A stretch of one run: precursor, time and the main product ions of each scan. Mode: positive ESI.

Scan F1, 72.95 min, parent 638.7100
619.917 = 999, 620.916 = 246

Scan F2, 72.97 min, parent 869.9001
281.200 = 31, 323.333 = 46, 337.282 = 34, 351.362 = 42, 365.357 = 36, 379.457 = 40, 407.396 = 41, 421.366 = 32, 491.586 = 41, 519.651 = 40, 547.555 = 34, 617.744 = 37, 753.953 = 33, 781.968 = 41, 785.931 = 44, 795.913 = 33, 799.932 = 31, 810.034 = 42, 812.017 = 84, 814.049 = 65, 824.109 = 42, 828.080 = 51, 834.004 = 96, 851.068 = 62, 852.017 = 999, 852.906 = 47

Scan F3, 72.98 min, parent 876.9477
203.103 = 81, 204.085 = 43, 300.375 = 51, 493.716 = 40, 520.789 = 68, 521.624 = 35, 534.792 = 61, 535.824 = 43, 536.825 = 79, 549.703 = 43, 550.702 = 46, 551.773 = 67, 552.709 = 57, 575.732 = 64, 576.721 = 148, 577.640 = 851, 578.739 = 91, 579.739 = 36, 591.800 = 39, 592.867 = 57, 603.688 = 290, 605.766 = 123, 608.619 = 57, 814.077 = 38, 816.981 = 47, 819.038 = 35, 820.911 = 68, 824.179 = 104, 831.915 = 35, 841.088 = 149, 842.047 = 870, 842.982 = 68, 845.058 = 84, 858.147 = 128, 859.065 = 999, 860.023 = 813

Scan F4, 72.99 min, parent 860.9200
267.330 = 114, 323.350 = 112, 356.431 = 46, 520.789 = 37, 536.681 = 66, 538.778 = 91, 548.818 = 38, 561.755 = 31, 565.784 = 31, 576.784 = 111, 592.761 = 61, 593.795 = 62, 594.754 = 227, 604.835 = 73, 622.851 = 50, 748.039 = 97, 773.001 = 55, 801.140 = 50, 803.096 = 36, 804.071 = 30, 804.920 = 289, 814.110 = 67, 815.203 = 35, 825.092 = 79, 826.072 = 168, 827.084 = 34, 831.087 = 67, 842.136 = 97, 843.037 = 999, 843.996 = 460

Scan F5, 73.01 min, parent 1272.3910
324.362 = 32, 352.393 = 45, 608.669 = 259, 609.674 = 252, 636.701 = 999, 637.705 = 955, 664.732 = 243, 665.736 = 287

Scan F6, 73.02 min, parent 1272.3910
608.816 = 276, 609.788 = 258, 636.859 = 999, 637.828 = 991, 664.846 = 298, 665.867 = 320

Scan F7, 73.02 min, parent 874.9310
243.212 = 34, 519.718 = 66, 550.754 = 116, 575.819 = 201, 577.724 = 35, 590.854 = 39, 603.688 = 49, 637.825 = 57, 638.849 = 130, 689.902 = 43, 801.028 = 36, 818.129 = 30, 819.063 = 41, 822.051 = 117, 839.130 = 87, 840.061 = 999, 840.995 = 42, 856.170 = 144, 857.071 = 757, 858.021 = 381

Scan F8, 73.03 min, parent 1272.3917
352.393 = 36, 608.669 = 408, 636.701 = 999, 664.732 = 427

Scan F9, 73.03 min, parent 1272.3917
608.793 = 402, 636.803 = 999, 637.533 = 38, 664.850 = 505

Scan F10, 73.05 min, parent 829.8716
770.103 = 40, 771.958 = 180, 772.976 = 30, 773.992 = 75, 780.041 = 43, 787.961 = 62, 794.032 = 137, 798.063 = 105, 812.004 = 999, 812.946 = 68

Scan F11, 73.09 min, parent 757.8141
193.214 = 54, 207.256 = 34, 281.253 = 47, 295.362 = 30, 309.372 = 39, 365.422 = 55, 429.221 = 33, 463.655 = 67, 477.547 = 67, 489.775 = 36, 491.676 = 54, 503.173 = 61, 505.656 = 77, 516.662 = 58, 517.722 = 77, 533.690 = 89, 547.701 = 103, 561.769 = 88, 575.755 = 79, 589.826 = 100, 603.800 = 109, 617.786 = 83, 631.879 = 74, 645.805 = 91, 655.966 = 36, 659.920 = 51, 673.863 = 82, 687.883 = 100, 699.771 = 46, 701.958 = 58, 731.003 = 35, 739.883 = 999, 740.734 = 70

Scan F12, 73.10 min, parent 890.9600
217.187 = 54, 259.229 = 35, 534.713 = 35, 550.724 = 37, 563.746 = 41, 566.755 = 44, 578.838 = 58, 590.644 = 51, 591.859 = 115, 594.822 = 54, 595.925 = 34, 604.785 = 31, 605.749 = 74, 606.856 = 78, 607.749 = 46, 617.718 = 89, 622.896 = 69, 623.922 = 44, 633.698 = 46, 650.962 = 43, 814.983 = 42, 815.952 = 32, 833.029 = 63, 835.178 = 90, 835.894 = 248, 838.042 = 91, 844.110 = 89, 845.008 = 40, 855.354 = 105, 856.072 = 508, 859.132 = 33, 863.036 = 38, 872.120 = 213, 873.079 = 866, 874.029 = 999, 874.969 = 32

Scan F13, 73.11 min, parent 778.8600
300.305 = 79, 356.433 = 271, 371.434 = 41, 372.357 = 58, 722.896 = 32, 743.735 = 94, 760.032 = 85, 761.062 = 276, 761.934 = 999

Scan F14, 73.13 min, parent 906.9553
521.622 = 52, 523.682 = 66, 536.635 = 63, 551.732 = 78, 578.948 = 94, 580.793 = 72, 605.652 = 295, 606.732 = 155, 607.806 = 422, 608.821 = 61, 633.868 = 152, 635.711 = 208, 654.805 = 60, 661.819 = 59, 663.847 = 193, 665.138 = 52, 697.960 = 58, 782.084 = 67, 800.113 = 59, 819.189 = 90, 821.428 = 54, 823.076 = 72, 824.018 = 115, 836.179 = 116, 838.057 = 92, 842.145 = 182, 844.206 = 100, 849.013 = 74, 850.980 = 125, 854.099 = 185, 856.219 = 52, 871.166 = 86, 872.139 = 263, 888.244 = 205, 889.127 = 999, 890.116 = 223

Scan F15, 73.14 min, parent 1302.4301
352.393 = 61, 353.396 = 40, 636.701 = 514, 637.705 = 941, 638.708 = 464, 664.732 = 484, 665.736 = 999, 666.739 = 512

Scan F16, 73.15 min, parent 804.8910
254.284 = 15, 268.300 = 9, 282.316 = 22, 296.331 = 35, 300.325 = 6, 310.346 = 6, 324.362 = 10, 352.393 = 19, 478.536 = 11, 492.550 = 134, 496.545 = 10, 506.566 = 15, 520.581 = 63, 534.598 = 49, 538.591 = 19, 548.613 = 201, 552.607 = 19, 562.628 = 74, 566.624 = 8, 576.644 = 47, 590.660 = 96, 594.655 = 9, 786.879 = 165, 787.882 = 9, 804.889 = 999

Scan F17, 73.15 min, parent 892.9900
105.982 = 321, 109.101 = 444, 123.117 = 402, 125.095 = 376, 143.053 = 299, 143.106 = 561, 149.969 = 307, 167.150 = 343, 231.873 = 293, 243.925 = 292, 357.944 = 264, 454.418 = 323, 476.929 = 295, 487.147 = 294, 525.843 = 265, 643.471 = 345, 774.345 = 341, 815.188 = 328, 837.716 = 999, 874.925 = 307

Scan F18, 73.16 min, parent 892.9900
836.970 = 36, 837.917 = 163, 857.229 = 83, 858.156 = 104, 874.071 = 44, 875.109 = 999, 876.064 = 81

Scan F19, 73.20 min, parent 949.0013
311.326 = 136, 593.776 = 80, 633.653 = 129, 647.681 = 999, 648.744 = 106, 649.712 = 558, 663.802 = 34, 664.755 = 206, 665.727 = 59, 675.716 = 103, 676.825 = 33, 886.163 = 77, 891.882 = 31, 892.984 = 159, 893.928 = 64, 896.156 = 60, 913.104 = 36, 914.095 = 145, 930.189 = 52, 931.151 = 286, 932.078 = 197

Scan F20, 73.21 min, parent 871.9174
665.864 = 71, 796.120 = 37, 812.034 = 37, 814.032 = 83, 815.979 = 62, 830.095 = 52, 836.086 = 138, 840.123 = 31, 853.210 = 96, 854.072 = 999, 855.029 = 95

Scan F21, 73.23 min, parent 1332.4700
664.950 = 187, 665.917 = 775, 666.887 = 999, 667.880 = 716, 668.858 = 211

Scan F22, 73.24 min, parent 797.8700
132.138 = 157, 133.141 = 45, 664.732 = 40, 665.735 = 342, 666.739 = 999, 797.862 = 223

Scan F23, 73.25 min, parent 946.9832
285.290 = 60, 295.315 = 63, 309.360 = 46, 327.316 = 61, 379.463 = 59, 453.662 = 45, 549.560 = 94, 561.840 = 54, 563.763 = 51, 575.568 = 113, 577.660 = 101, 603.607 = 73, 619.730 = 77, 633.733 = 45, 645.724 = 649, 646.828 = 47, 647.705 = 999, 649.791 = 214, 659.807 = 49, 661.818 = 83, 662.853 = 44, 673.783 = 127, 675.754 = 358, 687.739 = 71, 689.854 = 49, 690.897 = 48, 884.105 = 586, 891.117 = 64, 892.038 = 103, 894.158 = 46, 901.282 = 45, 911.157 = 158, 912.188 = 263, 928.177 = 146, 929.149 = 665, 930.071 = 484

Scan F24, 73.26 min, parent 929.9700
645.847 = 40, 662.971 = 35, 854.043 = 40, 856.185 = 55, 869.244 = 36, 870.119 = 64, 872.047 = 71, 873.031 = 327, 874.018 = 522, 884.134 = 34, 885.153 = 33, 887.375 = 30, 888.090 = 52, 894.177 = 196, 895.189 = 94, 896.155 = 88, 897.138 = 33, 898.144 = 32, 902.277 = 76, 911.212 = 296, 912.137 = 999, 913.113 = 536

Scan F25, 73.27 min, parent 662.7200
338.372 = 47, 352.422 = 181, 356.419 = 197, 644.859 = 999

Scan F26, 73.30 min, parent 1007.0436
131.070 = 36, 629.520 = 41, 838.727 = 90, 893.789 = 117, 894.790 = 999, 949.846 = 33, 950.852 = 483, 1007.049 = 239

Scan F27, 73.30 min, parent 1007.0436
894.951 = 125, 950.313 = 129, 951.022 = 999, 951.640 = 41, 989.219 = 42

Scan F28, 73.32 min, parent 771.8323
323.371 = 36, 351.389 = 69, 393.471 = 55, 421.488 = 71, 435.528 = 82, 463.537 = 91, 491.560 = 75, 502.726 = 87, 503.707 = 79, 505.536 = 96, 516.761 = 40, 517.694 = 60, 519.612 = 101, 533.688 = 79, 547.733 = 110, 561.793 = 110, 575.698 = 92, 589.715 = 97, 603.869 = 138, 617.859 = 84, 630.665 = 43, 631.799 = 105, 640.921 = 34, 645.798 = 113, 659.968 = 73, 673.839 = 104, 687.864 = 105, 701.926 = 110, 713.956 = 67, 715.956 = 108, 729.961 = 41, 735.748 = 47, 753.075 = 53, 753.991 = 999, 755.110 = 43

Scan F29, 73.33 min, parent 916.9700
267.331 = 47, 323.377 = 102, 534.819 = 35, 561.728 = 51, 563.744 = 44, 576.792 = 31, 591.702 = 62, 592.761 = 41, 594.766 = 94, 617.705 = 76, 643.691 = 37, 645.793 = 30, 648.883 = 36, 650.943 = 60, 659.700 = 41, 660.787 = 62, 856.688 = 36, 857.329 = 37, 859.092 = 76, 872.169 = 48, 881.149 = 93, 882.102 = 92, 898.226 = 144, 899.120 = 999, 900.057 = 446

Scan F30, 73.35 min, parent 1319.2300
391.444 = 166, 547.577 = 91, 581.614 = 58, 638.673 = 311, 639.784 = 41, 680.824 = 271, 704.786 = 202, 708.702 = 274, 709.777 = 999, 716.771 = 40, 718.053 = 153, 723.862 = 175, 730.532 = 168, 731.684 = 187, 751.825 = 79, 789.030 = 63, 838.140 = 76, 1135.204 = 154, 1188.550 = 136, 1191.702 = 72, 1208.442 = 118, 1214.624 = 256, 1283.391 = 119, 1284.511 = 178, 1302.678 = 704

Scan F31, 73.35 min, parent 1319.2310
292.295 = 120, 392.426 = 69, 611.170 = 145, 638.674 = 128, 680.807 = 397, 681.618 = 87, 694.959 = 209, 702.663 = 33, 708.749 = 999, 710.704 = 146, 737.804 = 65, 878.437 = 129, 1128.276 = 56, 1246.743 = 69, 1257.375 = 160, 1263.764 = 92, 1276.299 = 145, 1287.545 = 538, 1301.052 = 606, 1301.707 = 481

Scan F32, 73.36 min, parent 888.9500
241.281 = 35, 267.223 = 157, 283.244 = 42, 295.244 = 137, 311.373 = 36, 323.355 = 387, 339.327 = 38, 381.466 = 56, 437.519 = 58, 479.655 = 33, 507.484 = 64, 510.695 = 68, 548.618 = 43, 549.681 = 44, 563.734 = 41, 566.686 = 381, 576.896 = 35, 594.742 = 381, 604.788 = 142, 605.747 = 52, 606.699 = 45, 620.840 = 48, 622.832 = 408, 650.832 = 114, 760.021 = 35, 776.133 = 83, 829.042 = 37, 832.905 = 135, 836.001 = 94, 845.020 = 36, 853.158 = 82, 854.052 = 541, 857.125 = 67, 870.136 = 117, 871.119 = 908, 872.027 = 999

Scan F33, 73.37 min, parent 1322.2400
606.796 = 69, 632.722 = 61, 658.728 = 73, 680.627 = 64, 681.603 = 83, 682.785 = 80, 708.728 = 321, 709.808 = 176, 710.852 = 120, 711.864 = 156, 723.723 = 52, 734.765 = 252, 735.745 = 310, 736.759 = 999, 737.869 = 988, 738.711 = 92, 763.645 = 68, 765.032 = 143, 765.804 = 148, 809.852 = 55, 1031.832 = 53, 1039.113 = 58, 1070.800 = 64, 1076.165 = 82, 1077.009 = 56, 1103.236 = 82, 1150.326 = 61, 1164.286 = 104, 1190.674 = 78, 1221.379 = 54, 1262.447 = 83, 1264.527 = 230, 1279.929 = 117, 1293.321 = 151, 1302.848 = 109, 1304.500 = 370

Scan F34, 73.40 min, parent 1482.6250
664.731 = 125, 665.736 = 100, 818.904 = 845, 819.907 = 999

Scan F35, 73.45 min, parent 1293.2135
638.891 = 31, 652.862 = 61, 680.105 = 38, 680.831 = 299, 706.796 = 144, 708.756 = 999, 736.870 = 57, 1042.110 = 73, 1160.421 = 33, 1233.520 = 54, 1260.267 = 39, 1274.763 = 115, 1275.637 = 253

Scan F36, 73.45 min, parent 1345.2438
363.345 = 103, 614.854 = 128, 638.886 = 165, 665.806 = 326, 666.974 = 306, 668.011 = 100, 680.962 = 97, 681.957 = 111, 709.859 = 295, 737.960 = 173, 738.727 = 97, 739.891 = 169, 741.766 = 131, 759.397 = 210, 762.638 = 106, 785.348 = 406, 821.500 = 126, 920.351 = 142, 980.289 = 113, 1007.072 = 102, 1008.151 = 171, 1081.424 = 124, 1100.250 = 112, 1230.664 = 224, 1247.996 = 128, 1258.492 = 111, 1283.328 = 183, 1285.891 = 156, 1288.456 = 317, 1301.323 = 168, 1310.525 = 178, 1311.653 = 144, 1314.468 = 132, 1316.460 = 107, 1328.365 = 999, 1329.218 = 177

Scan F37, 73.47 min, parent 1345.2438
639.021 = 118, 648.065 = 112, 662.499 = 81, 664.984 = 210, 665.947 = 326, 666.940 = 366, 678.839 = 159, 680.026 = 406, 681.016 = 406, 681.864 = 226, 708.863 = 153, 736.668 = 206, 738.865 = 147, 740.885 = 142, 756.980 = 118, 758.976 = 109, 766.777 = 177, 779.995 = 78, 783.893 = 89, 785.051 = 94, 819.999 = 134, 822.092 = 100, 978.820 = 87, 1032.303 = 121, 1139.356 = 116, 1201.578 = 76, 1215.381 = 88, 1256.920 = 102, 1271.323 = 102, 1285.729 = 141, 1289.498 = 90, 1300.339 = 76, 1309.704 = 88, 1326.474 = 102, 1327.587 = 999, 1328.526 = 122

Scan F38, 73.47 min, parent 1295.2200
638.720 = 52, 666.816 = 86, 680.831 = 42, 681.806 = 179, 682.679 = 30, 692.723 = 146, 694.816 = 153, 695.723 = 72, 707.860 = 156, 708.868 = 999, 709.710 = 436, 710.708 = 220, 720.934 = 32, 734.785 = 337, 736.793 = 264, 738.902 = 66, 762.796 = 33, 800.941 = 74, 1043.030 = 249, 1043.987 = 37, 1083.002 = 57, 1092.475 = 31, 1121.335 = 34, 1233.500 = 42, 1234.608 = 42, 1235.473 = 167, 1237.618 = 43, 1259.470 = 44, 1276.843 = 82, 1277.551 = 153, 1278.618 = 45, 1279.261 = 36

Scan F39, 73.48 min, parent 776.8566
216.231 = 9, 254.284 = 9, 268.300 = 29, 272.295 = 125, 282.316 = 24, 296.331 = 59, 300.326 = 257, 328.356 = 9, 356.389 = 18, 758.849 = 36, 776.858 = 999

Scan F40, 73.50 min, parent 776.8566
268.250 = 53, 272.269 = 405, 282.326 = 74, 300.303 = 999, 301.225 = 106, 758.983 = 777, 759.954 = 541

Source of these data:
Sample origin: Homo sapiens
Acquired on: LTQ Orbitrap Velos
Study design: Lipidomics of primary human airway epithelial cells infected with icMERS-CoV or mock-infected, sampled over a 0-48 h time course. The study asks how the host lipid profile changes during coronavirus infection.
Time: 36 h
Material: primary human airway epithelial cells
Method: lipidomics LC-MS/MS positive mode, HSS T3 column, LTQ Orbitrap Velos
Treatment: mock infection
Study: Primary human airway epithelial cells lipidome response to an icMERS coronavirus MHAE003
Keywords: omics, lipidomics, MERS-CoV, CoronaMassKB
